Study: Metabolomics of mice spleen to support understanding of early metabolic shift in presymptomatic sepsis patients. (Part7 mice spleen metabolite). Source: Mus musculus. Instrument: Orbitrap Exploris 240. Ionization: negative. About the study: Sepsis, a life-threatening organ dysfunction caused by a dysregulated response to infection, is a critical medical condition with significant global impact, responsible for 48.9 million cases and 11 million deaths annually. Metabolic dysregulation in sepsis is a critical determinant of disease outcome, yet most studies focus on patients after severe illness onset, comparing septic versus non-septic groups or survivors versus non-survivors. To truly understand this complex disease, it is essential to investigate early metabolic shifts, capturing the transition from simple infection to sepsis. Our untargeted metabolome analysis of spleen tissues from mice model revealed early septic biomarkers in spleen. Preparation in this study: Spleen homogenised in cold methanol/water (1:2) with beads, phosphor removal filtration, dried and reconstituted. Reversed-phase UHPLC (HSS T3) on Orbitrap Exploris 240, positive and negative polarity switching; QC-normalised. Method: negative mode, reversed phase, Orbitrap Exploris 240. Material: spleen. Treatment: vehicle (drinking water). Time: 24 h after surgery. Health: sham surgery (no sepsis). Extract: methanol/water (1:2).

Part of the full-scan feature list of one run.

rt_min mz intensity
6.38 517.255 1.4e5
6.38 260.104 1.4e5
6.38 679.822 1.2e5
6.38 481.278 9.7e4
6.38 388.005 9.6e4
6.38 519.249 7.2e4
6.38 472.058 6.9e4
6.38 353.036 6.1e4
6.38 485.223 5.1e4
6.38 390.002 4.7e4
6.39 755.367 2.9e5
6.39 364.188 2.0e5
6.39 648.301 1.4e5
6.39 803.367 1.1e5
6.39 948.956 9.5e4
6.39 401.204 5.2e4
6.40 444.197 3.8e5
6.40 366.180 2.7e5
6.40 293.114 2.5e5
6.40 261.088 2.1e5
6.40 344.219 1.3e5
6.40 772.845 1.2e5
6.40 376.209 1.0e5
6.40 393.199 9.6e4
6.40 913.437 6.9e4
6.40 473.208 5.8e4
6.40 437.252 4.6e4
6.42 709.858 1.9e5
6.42 419.042 1.4e5
6.42 336.106 1.3e5
6.42 366.011 1.2e5
6.42 376.040 1.0e5
6.42 409.014 7.4e4
6.42 456.295 4.6e4
6.42 384.157 4.4e4
6.43 304.130 2.7e5
6.43 406.050 1.6e5
6.43 690.347 9.0e4
6.44 778.458 6.9e4
6.45 788.935 3.2e5
